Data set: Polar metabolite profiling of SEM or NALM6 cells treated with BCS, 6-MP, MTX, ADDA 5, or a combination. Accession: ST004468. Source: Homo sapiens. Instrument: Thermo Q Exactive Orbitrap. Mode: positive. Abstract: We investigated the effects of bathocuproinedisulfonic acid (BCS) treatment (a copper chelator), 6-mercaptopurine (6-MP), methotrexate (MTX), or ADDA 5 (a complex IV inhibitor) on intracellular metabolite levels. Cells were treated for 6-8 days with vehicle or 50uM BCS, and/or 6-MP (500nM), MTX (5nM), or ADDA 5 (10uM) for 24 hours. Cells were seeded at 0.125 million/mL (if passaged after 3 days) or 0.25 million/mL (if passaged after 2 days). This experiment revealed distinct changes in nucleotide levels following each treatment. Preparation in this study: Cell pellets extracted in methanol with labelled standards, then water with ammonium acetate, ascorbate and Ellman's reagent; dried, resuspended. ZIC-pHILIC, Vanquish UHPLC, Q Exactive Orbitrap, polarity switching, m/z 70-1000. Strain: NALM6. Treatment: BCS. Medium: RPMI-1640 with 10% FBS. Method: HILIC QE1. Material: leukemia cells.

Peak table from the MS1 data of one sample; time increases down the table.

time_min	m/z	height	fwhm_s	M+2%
13.62	171.993	4.2e4	21	-
13.62	124.095	3.9e4	30	-
13.70	558.986	4.2e4	16	-
13.73	366.066	6.3e4	23	-
13.73	603.140	5.3e4	21	-
13.73	557.993	5.2e4	28	-
13.75	175.110	1.3e5	23	-
13.81	99.079	3.8e5	12	-
13.81	185.118	3.5e4	10	-
13.84	235.056	3.9e4	26	-
13.86	175.107	7.7e4	21	-
13.92	197.100	7.3e5	26	-
13.92	158.092	5.3e5	21	-
13.92	176.116	5.2e5	31	-
13.92	219.082	2.6e5	25	-
13.92	184.124	2.5e5	33	-
13.92	130.097	1.8e5	16	-
13.92	184.130	8.7e4	26	-
13.92	70.065	8.5e4	26	-
13.92	179.090	7.8e4	23	-
13.92	157.108	6.9e4	21	-
13.92	428.036	6.5e4	11	-
13.92	371.212	4.3e4	15	-
13.92	122.084	3.9e4	33	-
13.92	125.107	3.2e4	36	-
13.95	175.129	1.1e5	30	-
13.95	113.963	4.4e4	38	-
13.95	185.118	4.3e4	30	-
13.95	259.075	3.7e4	15	-
13.95	114.102	3.3e4	23	-
13.95	229.091	3.2e4	28	-
13.97	100.063	3.2e5	11	-
13.97	124.082	2.1e5	23	-
13.97	175.112	1.9e5	25	-
13.97	72.068	1.1e5	11	-
13.97	153.077	1.1e5	28	-
13.97	81.045	7.1e4	33	-
13.97	175.058	4.0e4	28	-
13.97	175.182	3.8e4	16	-
14.00	99.079	5.9e5	8	-
14.00	111.091	3.8e5	46	-
14.00	114.066	1.8e5	28	-
14.00	207.109	1.4e5	28	-
14.00	213.074	4.8e4	28	-
14.00	191.113	4.6e4	8	-
14.00	174.087	4.3e4	26	-
14.00	187.131	3.1e4	20	-
14.03	175.180	6.2e4	28	-
14.03	175.104	4.7e4	21	-
14.06	179.093	6.2e4	34	-
14.06	149.082	3.7e4	26	-
14.11	125.084	2.5e5	16	-
14.11	124.091	2.0e5	26	-
14.11	119.085	1.6e5	15	-
14.11	76.039	1.1e5	13	-
14.11	167.103	9.5e4	7	-
14.11	138.105	8.0e4	26	-
14.11	253.096	3.9e4	41	-
14.11	97.039	3.7e4	30	-
14.11	266.113	3.0e4	61	-
14.14	183.040	4.1e4	11	-
14.14	99.055	4.0e4	66	-
14.16	75.055	7.5e5	10	-
14.16	83.060	4.7e5	10	-
14.16	176.139	2.6e5	11	-
14.16	102.128	2.2e5	10	-
14.16	115.123	1.4e5	10	-
14.16	89.107	1.0e5	10	-
14.16	88.112	8.2e4	13	-
14.16	185.164	8.0e4	10	-
14.16	117.113	8.0e4	10	-
14.16	193.143	5.3e4	11	-
14.16	98.096	5.1e4	30	-
14.16	112.087	4.7e4	30	-
14.16	156.149	4.5e4	35	-
14.16	97.076	4.3e4	10	-
14.16	189.196	4.2e4	31	-
14.16	343.147	4.2e4	21	-
14.16	118.122	3.8e4	10	-
14.16	88.021	3.8e4	38	-
14.16	155.106	3.7e4	10	-
14.16	182.009	3.3e4	11	-
14.16	118.050	3.3e4	21	-
14.16	119.039	3.2e4	18	-
14.16	120.055	3.1e4	44	-
14.19	99.079	7.3e5	15	-
14.19	124.093	8.5e4	36	-
14.19	302.245	5.6e4	23	-
14.22	147.076	1.3e5	11	-
14.22	196.119	6.1e4	38	-
14.22	96.081	3.6e4	23	-
14.25	85.039	1.8e5	30	-
14.25	111.066	7.9e4	25	-
14.25	112.050	6.7e4	71	-
14.25	124.050	5.7e4	18	-
14.25	190.061	3.1e4	62	-
14.27	445.177	4.2e4	33	-
14.27	208.060	3.6e4	26	-
14.27	445.382	3.6e4	54	-
14.27	193.158	3.3e4	31	-
